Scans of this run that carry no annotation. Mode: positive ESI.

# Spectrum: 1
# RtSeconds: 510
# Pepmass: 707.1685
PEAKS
129.052/4.5%;
137.107/4.4%;
153.092/4.6%;
184.074/83.2%;
191.008/4.5%;
197.077/4.5%;
201.165/4.7%;
203.143/4.5%;
207.032/4.5%;
210.006/7.8%;
224.064/6.4%;
225.041/12.8%;
226.043/6.3%;
227.044/6.1%;
241.946/6.0%;
267.994/6.5%;
287.009/6.5%;
299.065/4.6%;
300.061/6.4%;
353.226/4.7%;
355.071/5.1%;
359.031/5.0%;
365.137/10.0%;
366.140/4.8%;
372.097/8.4%;
373.104/4.9%;
396.376/5.2%;
397.382/4.7%;
411.369/5.7%;
431.083/5.9%;
535.479/7.2%;
697.969/5.2%;
703.591/6.2%;
705.485/5.0%;
705.568/19.6%;
707.172/100.0%
//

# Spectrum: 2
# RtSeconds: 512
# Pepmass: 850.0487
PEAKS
117.093/3.0%;
123.115/3.1%;
149.944/3.5%;
153.003/3.5%;
173.995/2.7%;
185.954/3.7%;
212.909/4.8%;
223.933/3.5%;
225.929/2.2%;
227.927/6.7%;
228.912/5.3%;
229.930/2.6%;
236.961/4.9%;
238.953/3.2%;
241.951/3.2%;
243.945/3.7%;
245.937/10.9%;
246.920/2.1%;
248.919/4.1%;
299.931/3.7%;
319.935/3.4%;
320.916/2.6%;
451.944/2.3%;
543.954/4.1%;
563.964/5.6%;
583.980/4.1%;
635.960/2.1%;
675.990/15.1%;
695.979/2.4%;
807.889/3.4%;
808.001/100.0%;
809.004/17.2%;
809.945/2.3%;
809.997/3.0%;
847.623/2.1%;
850.039/9.5%
//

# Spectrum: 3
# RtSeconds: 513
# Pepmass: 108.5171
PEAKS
81.071/65.7%;
83.996/38.1%;
87.986/33.3%;
92.005/35.2%;
97.009/100.0%;
98.007/32.4%
//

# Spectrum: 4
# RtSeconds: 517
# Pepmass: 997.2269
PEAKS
87.046/39.6%;
99.080/29.6%;
101.094/15.7%;
108.072/10.3%;
108.088/20.8%;
113.062/10.5%;
115.076/33.9%;
117.091/100.0%;
118.094/10.0%;
123.115/11.0%;
133.085/11.9%;
137.104/13.6%;
157.124/28.9%;
158.125/12.2%;
159.138/15.3%;
166.137/11.0%;
175.134/82.8%;
176.138/14.3%;
195.152/11.7%;
204.157/13.6%;
215.162/15.3%;
224.166/13.6%;
231.157/30.1%;
233.177/21.2%;
262.196/9.1%;
291.218/22.4%;
317.177/9.5%;
359.014/8.8%;
483.330/11.2%;
503.907/8.8%;
541.391/13.1%;
657.484/15.7%;
664.497/9.3%;
731.160/9.1%;
994.710/32.9%;
995.715/18.9%
//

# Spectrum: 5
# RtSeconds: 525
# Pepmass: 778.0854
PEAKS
75.044/6.8%;
99.078/7.6%;
101.102/5.8%;
108.087/25.0%;
117.092/16.0%;
123.080/7.3%;
123.115/6.1%;
147.116/10.2%;
184.072/14.4%;
186.123/26.9%;
209.026/5.9%;
225.930/15.8%;
228.815/10.5%;
243.943/16.4%;
244.169/8.5%;
246.926/8.5%;
262.250/6.8%;
267.177/7.1%;
297.929/7.2%;
337.955/7.3%;
373.352/5.9%;
411.828/5.9%;
467.308/8.3%;
480.031/7.6%;
525.357/13.9%;
561.975/21.3%;
583.405/6.2%;
583.902/8.7%;
602.589/9.5%;
612.410/6.4%;
640.924/5.7%;
693.994/100.0%;
716.414/5.7%;
736.031/13.6%;
775.529/8.2%;
775.583/6.6%
//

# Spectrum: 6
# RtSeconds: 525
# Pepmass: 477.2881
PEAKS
97.029/19.4%;
99.080/15.9%;
117.955/24.7%;
123.037/16.5%;
137.077/18.2%;
140.069/23.5%;
145.016/16.5%;
154.070/29.4%;
163.017/14.7%;
165.162/18.8%;
171.866/15.9%;
173.011/17.6%;
177.010/25.3%;
191.072/11.2%;
197.075/19.4%;
211.094/30.6%;
234.897/20.0%;
245.225/19.4%;
271.123/20.0%;
309.092/10.6%;
310.099/18.8%;
339.187/15.9%;
343.816/18.2%;
346.288/12.4%;
351.184/20.0%;
359.159/23.5%;
365.167/100.0%;
366.170/15.9%;
407.155/20.6%;
419.231/11.8%;
430.368/20.0%;
434.264/21.8%;
435.314/21.8%;
475.298/15.3%;
475.399/10.6%;
475.437/16.5%
//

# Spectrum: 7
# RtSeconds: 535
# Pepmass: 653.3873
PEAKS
81.030/4.7%;
96.082/5.2%;
117.090/7.8%;
135.113/5.3%;
190.903/4.6%;
195.148/4.8%;
201.163/5.0%;
224.132/6.2%;
252.268/15.9%;
264.270/78.5%;
265.274/11.8%;
266.277/6.0%;
282.277/6.2%;
311.124/5.5%;
311.298/6.8%;
312.298/7.7%;
314.258/4.8%;
315.139/8.3%;
319.193/5.0%;
337.105/100.0%;
338.118/11.4%;
358.324/4.6%;
363.176/4.7%;
378.826/4.8%;
410.315/5.5%;
527.920/4.6%;
532.218/6.8%;
614.628/5.3%;
632.645/17.7%;
633.329/5.7%;
633.615/7.1%;
633.659/9.8%;
635.645/5.7%;
650.459/7.0%;
651.537/9.6%;
653.392/91.1%
//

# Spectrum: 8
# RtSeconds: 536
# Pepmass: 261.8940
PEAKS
93.071/52.0%;
95.087/20.0%;
106.067/33.3%;
116.971/42.7%;
130.949/46.7%;
133.971/16.0%;
135.106/42.7%;
139.111/48.0%;
149.135/61.4%;
165.121/29.3%;
172.993/50.7%;
176.939/56.0%;
185.877/53.3%;
192.872/100.0%;
194.867/36.0%;
195.147/80.0%;
205.123/41.4%;
209.862/37.3%;
210.891/85.3%;
215.892/45.3%;
217.133/36.0%;
217.895/61.4%;
219.145/32.0%;
229.889/37.3%;
233.038/40.0%;
235.898/58.7%;
243.955/32.0%;
245.866/26.7%;
251.913/33.3%;
256.887/88.0%;
260.201/37.3%;
261.897/48.0%
//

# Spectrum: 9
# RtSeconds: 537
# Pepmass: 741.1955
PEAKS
99.084/12.6%;
108.086/24.0%;
117.090/15.2%;
147.064/11.2%;
149.044/22.8%;
167.057/19.5%;
175.130/14.4%;
184.071/8.4%;
199.057/10.8%;
225.044/28.9%;
239.096/50.8%;
248.987/9.9%;
250.967/9.1%;
265.020/14.6%;
266.996/24.6%;
281.053/36.5%;
282.056/9.9%;
283.029/14.3%;
285.004/11.7%;
299.063/100.0%;
300.066/40.6%;
301.058/16.6%;
325.989/8.5%;
326.962/9.1%;
344.979/11.5%;
357.068/8.5%;
359.032/22.8%;
360.031/15.3%;
415.033/9.3%;
429.091/34.0%;
503.109/14.1%;
505.112/8.5%;
686.800/10.5%;
737.598/22.8%;
738.587/15.5%;
739.369/8.5%
//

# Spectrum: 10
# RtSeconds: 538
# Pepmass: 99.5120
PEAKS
78.997/28.2%;
79.055/8.2%;
80.002/9.5%;
80.077/9.1%;
84.999/9.8%;
88.003/47.7%;
88.021/11.1%;
89.002/6.1%;
93.999/8.5%;
97.009/100.0%;
98.006/21.7%
//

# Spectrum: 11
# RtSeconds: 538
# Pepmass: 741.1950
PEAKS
81.066/8.7%;
99.081/7.2%;
101.095/7.8%;
117.093/18.5%;
147.066/17.7%;
149.046/18.3%;
167.058/30.2%;
173.119/6.4%;
175.132/9.6%;
184.073/7.3%;
207.034/7.7%;
225.043/8.8%;
233.173/6.3%;
239.096/19.6%;
240.098/7.7%;
248.987/8.4%;
266.999/14.6%;
281.052/16.9%;
285.015/6.6%;
299.061/100.0%;
300.067/12.8%;
301.063/8.0%;
326.960/9.4%;
344.981/7.6%;
345.980/9.7%;
355.078/6.8%;
359.031/36.6%;
360.023/9.7%;
361.024/8.3%;
415.038/17.6%;
429.088/11.6%;
503.106/24.7%;
504.109/6.7%;
686.799/8.1%;
737.602/17.9%;
738.580/7.2%
//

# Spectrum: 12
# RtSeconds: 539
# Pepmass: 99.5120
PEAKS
78.999/6.2%;
79.996/4.6%;
83.997/7.8%;
88.004/56.1%;
88.874/5.0%;
89.003/11.0%;
93.002/5.3%;
97.009/100.0%;
97.953/3.8%;
98.004/13.1%
//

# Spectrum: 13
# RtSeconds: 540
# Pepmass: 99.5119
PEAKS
78.997/10.2%;
83.995/23.6%;
88.005/42.0%;
89.004/18.4%;
97.009/100.0%;
98.006/60.9%
//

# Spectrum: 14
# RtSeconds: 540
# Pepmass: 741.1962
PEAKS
79.063/6.5%;
99.082/8.6%;
117.090/12.4%;
147.064/10.3%;
149.046/22.5%;
167.053/18.6%;
207.032/7.5%;
221.084/8.0%;
225.044/33.2%;
226.041/9.4%;
239.098/30.0%;
265.018/7.8%;
266.996/16.5%;
281.052/23.1%;
283.034/7.1%;
285.007/7.1%;
299.063/100.0%;
300.065/20.2%;
301.070/12.2%;
324.981/12.2%;
341.017/8.2%;
343.005/7.1%;
344.979/13.3%;
355.076/16.1%;
356.069/6.3%;
359.028/31.5%;
360.033/8.5%;
361.030/7.4%;
415.037/37.3%;
416.035/7.0%;
417.045/8.0%;
429.088/21.9%;
503.111/16.5%;
504.104/7.8%;
737.594/29.0%;
738.603/8.7%
//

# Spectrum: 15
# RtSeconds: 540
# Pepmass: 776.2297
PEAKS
81.071/11.1%;
87.043/10.2%;
109.100/15.4%;
117.090/26.7%;
137.105/10.2%;
149.044/13.2%;
167.058/9.7%;
184.073/16.6%;
207.032/14.1%;
223.068/10.4%;
224.065/10.8%;
225.046/31.1%;
225.942/10.5%;
266.993/15.2%;
281.053/28.7%;
285.007/17.6%;
297.073/13.7%;
299.055/36.1%;
300.063/14.4%;
355.068/38.2%;
356.072/13.2%;
359.025/16.5%;
371.105/54.8%;
372.100/28.7%;
429.095/15.9%;
430.093/18.8%;
431.092/9.7%;
445.123/23.7%;
446.132/16.0%;
467.290/9.6%;
469.961/10.7%;
495.354/12.7%;
503.109/14.8%;
693.994/100.0%;
694.993/18.8%;
736.037/32.2%
//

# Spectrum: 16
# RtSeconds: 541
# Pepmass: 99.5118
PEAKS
78.998/6.5%;
79.996/7.2%;
81.063/6.8%;
84.993/12.8%;
88.004/100.0%;
88.030/6.7%;
89.003/23.8%;
95.945/5.0%;
96.902/3.5%;
97.009/60.4%;
98.007/7.2%
//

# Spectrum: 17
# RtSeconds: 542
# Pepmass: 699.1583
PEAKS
81.031/32.4%;
101.094/11.3%;
117.094/15.8%;
186.124/26.7%;
215.141/9.7%;
233.179/11.5%;
244.162/9.3%;
247.829/9.1%;
271.152/14.7%;
273.185/18.4%;
313.194/14.9%;
371.233/9.6%;
380.247/14.7%;
389.253/12.1%;
409.265/40.9%;
409.767/16.6%;
429.284/9.7%;
438.292/33.2%;
447.294/16.6%;
467.313/30.7%;
467.813/16.1%;
473.319/9.6%;
496.330/12.8%;
505.341/9.3%;
525.353/9.9%;
525.851/20.3%;
526.344/9.3%;
554.390/21.9%;
563.383/18.4%;
582.901/17.4%;
612.925/10.1%;
621.403/9.3%;
641.938/13.7%;
679.466/24.4%;
680.634/11.8%;
697.420/100.0%
//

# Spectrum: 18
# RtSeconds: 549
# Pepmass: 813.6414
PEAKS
77.060/2.0%;
87.044/3.6%;
137.136/3.1%;
184.079/3.0%;
186.126/4.0%;
190.898/2.4%;
205.928/2.3%;
228.819/2.3%;
239.090/2.1%;
249.058/3.4%;
268.010/2.1%;
283.267/3.5%;
313.202/2.0%;
355.271/2.2%;
363.250/2.1%;
409.261/2.0%;
409.760/2.4%;
411.952/2.6%;
438.301/2.3%;
447.294/3.6%;
467.230/2.5%;
467.319/2.8%;
468.290/2.1%;
496.329/2.4%;
525.855/2.2%;
554.362/3.2%;
555.367/2.3%;
589.477/2.1%;
612.426/3.5%;
687.478/2.2%;
737.507/2.8%;
764.290/2.1%;
809.688/2.1%;
811.629/4.4%;
811.682/2.3%;
813.645/100.0%
//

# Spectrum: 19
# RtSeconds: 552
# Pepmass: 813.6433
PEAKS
87.045/2.4%;
101.093/2.7%;
117.092/5.5%;
142.974/2.0%;
165.131/2.6%;
167.105/2.2%;
175.129/2.0%;
206.136/2.0%;
233.176/2.3%;
233.296/1.8%;
239.102/1.8%;
247.826/1.7%;
283.263/3.6%;
309.282/2.0%;
331.103/2.2%;
409.262/4.7%;
438.082/2.1%;
438.298/2.4%;
438.791/2.0%;
447.295/2.4%;
496.323/4.8%;
496.830/2.4%;
525.347/4.1%;
525.847/1.8%;
526.352/2.2%;
541.412/1.7%;
554.884/2.4%;
582.887/1.7%;
755.625/1.8%;
764.524/2.4%;
796.544/2.1%;
809.644/3.3%;
809.734/1.7%;
810.684/2.3%;
811.636/1.9%;
813.641/100.0%
//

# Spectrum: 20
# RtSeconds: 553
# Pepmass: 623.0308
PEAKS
164.956/16.2%;
165.942/21.5%;
182.969/15.0%;
191.961/14.3%;
210.919/19.4%;
212.917/41.3%;
225.931/16.7%;
227.925/31.7%;
228.915/22.9%;
229.922/38.4%;
232.922/13.8%;
243.940/34.1%;
245.936/47.3%;
246.920/22.0%;
247.930/31.0%;
252.932/16.0%;
254.926/18.9%;
262.252/13.4%;
269.939/22.2%;
285.953/15.0%;
288.932/15.7%;
289.944/31.7%;
290.930/25.0%;
329.955/15.3%;
331.949/16.9%;
351.960/26.5%;
393.963/23.8%;
413.977/35.1%;
455.985/21.4%;
475.994/59.2%;
477.984/28.2%;
540.003/40.1%;
558.010/17.4%;
602.596/17.0%;
620.469/15.5%;
623.034/100.0%
//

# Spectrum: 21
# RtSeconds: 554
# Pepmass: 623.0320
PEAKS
186.959/19.6%;
204.974/17.2%;
212.915/22.2%;
223.936/14.1%;
226.922/18.0%;
227.928/41.1%;
228.910/21.6%;
229.923/31.1%;
232.920/14.7%;
243.944/14.5%;
245.936/28.2%;
246.919/20.5%;
247.934/19.2%;
248.911/20.0%;
254.925/26.4%;
262.256/28.0%;
269.941/19.7%;
289.944/26.4%;
311.948/22.5%;
329.956/14.5%;
331.952/25.7%;
332.946/12.7%;
333.950/13.0%;
351.951/15.5%;
373.969/14.1%;
393.973/29.6%;
413.977/23.9%;
455.979/20.0%;
475.998/30.5%;
477.991/14.5%;
540.012/32.5%;
558.017/18.8%;
602.573/13.6%;
620.415/20.3%;
621.525/13.3%;
623.030/100.0%
//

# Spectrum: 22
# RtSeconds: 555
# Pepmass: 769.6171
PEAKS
81.032/1.4%;
90.054/1.6%;
101.095/1.7%;
108.085/1.5%;
117.090/1.5%;
119.083/1.4%;
123.080/1.5%;
137.051/1.5%;
137.129/1.4%;
157.122/1.4%;
174.123/1.5%;
205.165/1.7%;
212.990/1.5%;
217.131/1.8%;
220.082/1.7%;
253.113/1.9%;
255.153/2.3%;
262.168/1.5%;
283.248/2.7%;
284.272/3.1%;
330.162/1.5%;
375.311/1.4%;
404.228/1.6%;
429.275/1.4%;
439.386/1.4%;
455.264/1.6%;
469.344/1.4%;
563.124/1.5%;
576.794/1.4%;
603.312/1.5%;
664.293/1.7%;
680.487/2.1%;
737.497/1.4%;
765.537/2.4%;
767.604/1.6%;
769.621/100.0%
//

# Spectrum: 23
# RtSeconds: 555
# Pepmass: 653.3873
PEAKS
96.074/3.3%;
108.090/2.9%;
115.075/2.9%;
117.092/3.7%;
119.082/2.9%;
123.042/5.1%;
151.109/4.8%;
155.145/3.0%;
177.168/4.7%;
183.133/3.7%;
184.105/4.0%;
217.192/2.9%;
218.950/3.0%;
247.170/3.3%;
264.184/3.0%;
264.270/14.9%;
280.264/6.2%;
283.282/5.6%;
304.210/3.1%;
307.262/4.0%;
311.295/4.1%;
336.882/2.9%;
337.106/72.2%;
338.108/13.9%;
368.389/3.3%;
476.095/3.2%;
541.263/3.4%;
581.300/3.4%;
633.644/3.1%;
636.589/13.8%;
637.587/3.9%;
650.538/5.1%;
651.429/5.2%;
651.489/4.0%;
651.706/3.8%;
653.388/100.0%
//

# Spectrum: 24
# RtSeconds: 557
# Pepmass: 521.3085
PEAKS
101.060/4.6%;
111.122/5.1%;
122.970/4.0%;
135.120/4.6%;
137.053/4.2%;
145.043/4.5%;
145.101/5.0%;
149.032/3.7%;
155.028/6.4%;
165.160/3.7%;
167.049/4.5%;
188.091/3.3%;
190.077/3.5%;
190.999/4.4%;
193.117/3.5%;
197.160/4.5%;
205.013/6.1%;
232.105/3.6%;
232.875/3.6%;
234.171/4.2%;
235.974/4.0%;
240.836/4.4%;
249.146/3.3%;
270.279/4.2%;
271.148/5.0%;
273.108/5.5%;
294.133/3.5%;
296.917/3.8%;
299.059/7.9%;
300.067/7.6%;
403.235/5.5%;
410.192/5.7%;
493.392/4.3%;
519.275/3.6%;
519.314/3.7%;
521.305/100.0%
//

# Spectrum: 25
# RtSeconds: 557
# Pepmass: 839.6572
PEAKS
105.070/3.7%;
107.090/3.7%;
108.085/6.7%;
111.082/5.5%;
111.976/3.4%;
115.076/6.5%;
117.089/4.5%;
123.039/3.8%;
147.116/4.1%;
155.067/3.4%;
163.103/3.8%;
167.102/3.3%;
175.138/3.3%;
185.012/3.1%;
207.100/3.7%;
259.040/3.1%;
283.263/10.3%;
295.152/3.6%;
337.109/5.0%;
364.960/3.3%;
461.240/3.7%;
564.966/4.4%;
645.503/3.3%;
670.542/3.3%;
675.979/3.8%;
713.985/3.4%;
738.528/3.3%;
788.804/3.8%;
792.843/4.9%;
802.551/3.6%;
808.007/4.0%;
832.802/3.8%;
835.699/9.0%;
836.018/10.3%;
837.039/4.8%;
839.660/100.0%
//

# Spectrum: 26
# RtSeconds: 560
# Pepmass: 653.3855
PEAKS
109.103/4.5%;
123.042/3.9%;
131.084/3.9%;
176.788/3.8%;
179.066/3.5%;
193.087/5.3%;
211.095/4.2%;
242.056/3.5%;
262.254/7.3%;
263.250/6.1%;
264.273/15.2%;
271.157/5.7%;
280.267/5.1%;
281.264/4.4%;
282.269/5.3%;
300.300/5.0%;
311.293/6.1%;
337.104/74.3%;
338.106/11.6%;
339.113/6.3%;
339.150/3.6%;
343.337/4.0%;
356.355/4.8%;
389.270/4.2%;
413.367/5.4%;
614.625/4.5%;
632.627/5.9%;
632.818/4.2%;
634.659/4.1%;
636.597/24.7%;
637.598/20.7%;
649.542/11.7%;
650.543/11.5%;
650.635/3.8%;
651.537/4.4%;
653.389/100.0%
//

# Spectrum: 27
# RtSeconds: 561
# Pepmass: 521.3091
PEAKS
95.084/4.5%;
109.102/8.7%;
119.956/5.9%;
122.015/6.0%;
124.082/4.5%;
135.032/6.5%;
140.994/4.8%;
145.050/6.5%;
149.057/4.1%;
167.056/9.8%;
171.997/6.0%;
176.104/4.5%;
187.149/5.0%;
193.953/4.4%;
198.983/4.5%;
201.085/4.9%;
202.065/4.0%;
203.098/5.5%;
207.033/4.0%;
207.212/4.4%;
223.129/4.0%;
225.054/6.1%;
265.024/4.5%;
281.051/4.0%;
299.066/12.3%;
333.685/4.5%;
345.982/7.1%;
364.702/4.2%;
392.311/5.3%;
475.305/9.1%;
507.363/4.5%;
507.401/4.4%;
518.304/4.1%;
518.392/4.5%;
519.271/4.4%;
521.311/100.0%
//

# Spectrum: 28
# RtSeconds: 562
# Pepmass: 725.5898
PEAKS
107.085/2.3%;
108.086/2.4%;
113.051/1.6%;
122.093/1.6%;
123.043/3.5%;
132.096/1.6%;
135.114/2.2%;
148.115/1.7%;
157.120/1.6%;
169.111/1.9%;
176.989/1.6%;
189.163/3.3%;
195.101/1.9%;
199.006/2.1%;
239.207/1.7%;
245.174/1.8%;
249.024/1.6%;
251.013/1.8%;
253.019/1.6%;
279.156/1.9%;
283.267/2.8%;
284.262/2.6%;
322.251/1.6%;
327.080/3.4%;
411.356/4.5%;
439.200/4.5%;
495.279/2.4%;
496.270/3.4%;
604.551/2.6%;
641.414/2.8%;
663.462/1.6%;
665.462/2.7%;
670.951/1.8%;
723.481/2.2%;
723.582/6.0%;
725.589/100.0%
//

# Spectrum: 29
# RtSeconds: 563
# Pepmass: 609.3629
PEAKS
83.086/3.7%;
85.100/4.2%;
92.949/3.9%;
100.122/3.7%;
108.085/5.6%;
115.979/4.1%;
123.084/4.6%;
125.059/3.9%;
125.134/3.2%;
132.092/3.6%;
142.974/3.3%;
143.107/3.2%;
148.119/3.8%;
155.028/3.6%;
159.982/3.9%;
165.054/3.4%;
181.109/4.5%;
183.042/3.3%;
184.070/4.6%;
248.243/6.9%;
250.973/4.2%;
253.155/3.9%;
271.117/4.5%;
271.161/3.6%;
271.281/4.2%;
293.189/3.7%;
299.257/3.9%;
308.299/6.1%;
315.146/6.0%;
342.214/3.9%;
537.256/3.5%;
571.547/3.6%;
592.571/6.5%;
607.419/3.4%;
607.472/12.4%;
609.360/100.0%
//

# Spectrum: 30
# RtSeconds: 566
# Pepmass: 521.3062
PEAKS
97.065/5.7%;
97.102/6.5%;
117.956/5.1%;
119.971/5.4%;
121.058/5.2%;
126.063/5.2%;
128.920/6.8%;
133.086/5.4%;
140.042/8.8%;
147.115/6.5%;
151.116/5.2%;
153.004/5.4%;
160.119/6.0%;
163.076/5.1%;
167.057/9.7%;
170.048/6.3%;
183.141/5.8%;
195.021/5.7%;
209.014/8.6%;
225.035/7.7%;
250.262/5.2%;
256.281/8.2%;
266.020/7.4%;
267.002/10.9%;
281.050/5.5%;
283.263/10.9%;
299.065/10.6%;
372.109/5.4%;
387.196/6.9%;
404.247/5.2%;
409.186/5.4%;
415.040/10.5%;
416.037/6.5%;
446.758/5.7%;
472.899/5.4%;
521.312/100.0%
//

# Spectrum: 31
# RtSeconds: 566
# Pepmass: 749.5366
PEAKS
87.042/27.7%;
99.081/37.9%;
101.095/41.2%;
108.085/78.9%;
115.074/20.5%;
117.090/100.0%;
133.103/12.6%;
137.106/16.4%;
159.140/13.9%;
160.142/9.7%;
166.129/16.1%;
175.132/42.9%;
185.139/9.7%;
186.121/18.6%;
195.151/19.3%;
204.159/11.2%;
224.169/13.1%;
233.172/11.8%;
239.949/15.3%;
253.837/10.6%;
283.265/71.6%;
284.265/16.6%;
291.216/9.5%;
293.205/9.7%;
309.275/13.9%;
327.289/10.3%;
345.160/9.3%;
371.240/16.6%;
389.262/15.9%;
429.289/12.4%;
466.822/10.1%;
505.335/14.3%;
563.369/9.7%;
622.437/10.4%;
679.471/13.5%;
739.514/11.8%
//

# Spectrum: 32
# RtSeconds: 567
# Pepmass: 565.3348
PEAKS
85.066/3.2%;
97.099/3.6%;
109.104/5.7%;
115.074/3.4%;
122.100/3.5%;
123.079/3.3%;
126.064/3.7%;
127.146/3.6%;
139.036/3.3%;
143.118/4.0%;
145.986/3.2%;
165.129/4.2%;
165.173/4.1%;
167.189/4.3%;
171.136/3.4%;
175.132/4.0%;
177.108/3.4%;
199.113/4.1%;
199.186/3.5%;
214.074/3.7%;
247.252/4.5%;
263.248/4.3%;
265.255/12.0%;
277.110/4.3%;
281.300/6.5%;
282.274/19.6%;
283.273/9.4%;
284.265/3.5%;
310.313/16.3%;
311.309/4.4%;
323.146/3.5%;
327.338/5.1%;
494.248/3.4%;
525.841/3.8%;
537.354/3.3%;
565.335/100.0%
//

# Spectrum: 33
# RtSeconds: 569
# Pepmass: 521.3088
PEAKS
86.069/4.1%;
98.068/6.0%;
115.078/3.5%;
149.047/3.8%;
155.018/3.4%;
161.133/3.9%;
171.008/3.6%;
174.858/4.6%;
181.092/5.4%;
190.999/3.4%;
192.090/3.6%;
192.868/4.5%;
203.010/3.9%;
208.033/3.8%;
217.014/5.0%;
225.044/5.4%;
227.040/3.4%;
240.265/3.8%;
263.137/6.4%;
266.998/3.9%;
268.296/10.3%;
268.993/5.0%;
269.300/6.9%;
270.312/3.7%;
271.110/3.7%;
276.857/3.8%;
281.272/3.5%;
299.062/10.4%;
301.045/3.5%;
394.918/11.5%;
409.183/3.7%;
432.769/3.6%;
493.380/3.6%;
506.534/3.9%;
518.336/3.8%;
521.307/100.0%
//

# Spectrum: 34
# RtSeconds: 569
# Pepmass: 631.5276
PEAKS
97.062/3.8%;
97.105/4.2%;
108.086/5.9%;
110.106/4.0%;
111.078/10.9%;
114.062/4.3%;
115.073/4.2%;
118.075/3.8%;
131.864/4.0%;
143.071/3.8%;
149.128/3.7%;
153.088/7.0%;
159.047/3.8%;
166.985/5.5%;
191.037/5.0%;
195.808/3.6%;
213.040/3.9%;
213.114/6.6%;
225.046/4.4%;
233.066/3.9%;
239.096/3.5%;
253.142/4.3%;
276.064/3.6%;
280.169/4.8%;
283.254/5.2%;
284.279/3.9%;
289.210/4.6%;
295.118/4.4%;
302.215/4.1%;
310.283/3.6%;
321.243/11.1%;
335.162/4.3%;
369.342/3.9%;
419.407/4.4%;
425.336/4.1%;
631.530/100.0%
//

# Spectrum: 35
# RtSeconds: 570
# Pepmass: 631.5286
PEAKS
81.031/11.0%;
87.045/4.8%;
95.085/5.6%;
97.063/5.5%;
101.083/5.0%;
121.088/4.7%;
129.092/4.8%;
143.106/5.0%;
161.131/5.1%;
163.149/6.2%;
169.103/5.9%;
171.139/5.1%;
175.143/4.6%;
178.109/4.8%;
181.071/5.4%;
207.050/5.4%;
249.264/5.4%;
265.257/5.0%;
268.300/5.1%;
283.262/7.0%;
286.015/6.4%;
309.276/4.7%;
311.288/5.1%;
321.239/11.7%;
329.164/5.4%;
337.102/4.8%;
339.171/5.1%;
340.901/7.6%;
350.255/4.8%;
380.749/5.5%;
409.261/5.5%;
589.336/5.6%;
610.570/9.1%;
628.564/4.8%;
629.502/14.6%;
631.526/100.0%
//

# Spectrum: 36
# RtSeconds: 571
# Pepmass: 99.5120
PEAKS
78.999/19.3%;
88.007/19.6%;
88.999/7.0%;
93.003/9.7%;
97.009/100.0%;
98.007/37.9%
//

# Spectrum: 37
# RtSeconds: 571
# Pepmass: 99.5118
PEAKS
76.935/5.7%;
88.000/10.9%;
88.116/4.7%;
89.002/15.4%;
94.947/8.1%;
97.009/100.0%;
97.954/8.1%;
97.998/7.1%
//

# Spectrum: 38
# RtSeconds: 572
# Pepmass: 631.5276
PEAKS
95.086/2.0%;
99.046/2.2%;
109.103/2.0%;
117.070/1.8%;
121.067/2.1%;
123.077/3.4%;
123.114/1.8%;
141.053/2.1%;
165.067/1.9%;
167.054/2.3%;
171.103/1.7%;
215.013/1.7%;
223.088/2.5%;
227.123/1.7%;
244.171/2.6%;
251.194/1.8%;
253.201/1.8%;
261.138/2.5%;
262.118/2.1%;
264.263/2.1%;
265.257/3.4%;
274.243/1.8%;
284.267/1.9%;
290.160/1.9%;
299.059/1.8%;
311.041/1.9%;
315.191/2.0%;
315.228/2.0%;
321.214/2.9%;
321.242/4.4%;
322.245/1.8%;
323.271/3.9%;
587.503/2.3%;
628.504/2.0%;
629.507/5.5%;
631.527/100.0%
//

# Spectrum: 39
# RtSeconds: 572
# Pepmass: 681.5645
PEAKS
79.063/2.4%;
85.100/1.2%;
99.083/1.3%;
115.075/1.7%;
117.093/3.8%;
124.087/2.2%;
125.106/1.3%;
137.107/1.5%;
149.098/1.5%;
157.126/1.4%;
165.093/1.3%;
173.111/1.3%;
175.135/2.9%;
224.097/1.2%;
233.033/1.2%;
233.174/1.2%;
242.105/1.2%;
247.241/1.5%;
265.256/1.9%;
284.266/1.3%;
337.102/4.8%;
355.067/1.3%;
365.139/14.3%;
366.140/4.8%;
367.145/1.5%;
555.447/1.3%;
561.998/1.7%;
565.505/1.3%;
597.951/1.3%;
664.616/1.8%;
665.935/1.4%;
678.747/1.2%;
679.316/1.5%;
679.400/1.4%;
679.548/4.6%;
681.563/100.0%
//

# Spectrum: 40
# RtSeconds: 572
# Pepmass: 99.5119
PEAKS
78.999/45.8%;
79.996/10.9%;
83.048/9.5%;
84.946/11.5%;
88.003/40.2%;
96.978/9.5%;
97.010/100.0%;
98.008/55.0%
//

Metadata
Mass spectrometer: maXis
Study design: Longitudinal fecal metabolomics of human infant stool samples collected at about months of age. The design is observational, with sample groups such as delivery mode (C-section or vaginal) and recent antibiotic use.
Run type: blank
Data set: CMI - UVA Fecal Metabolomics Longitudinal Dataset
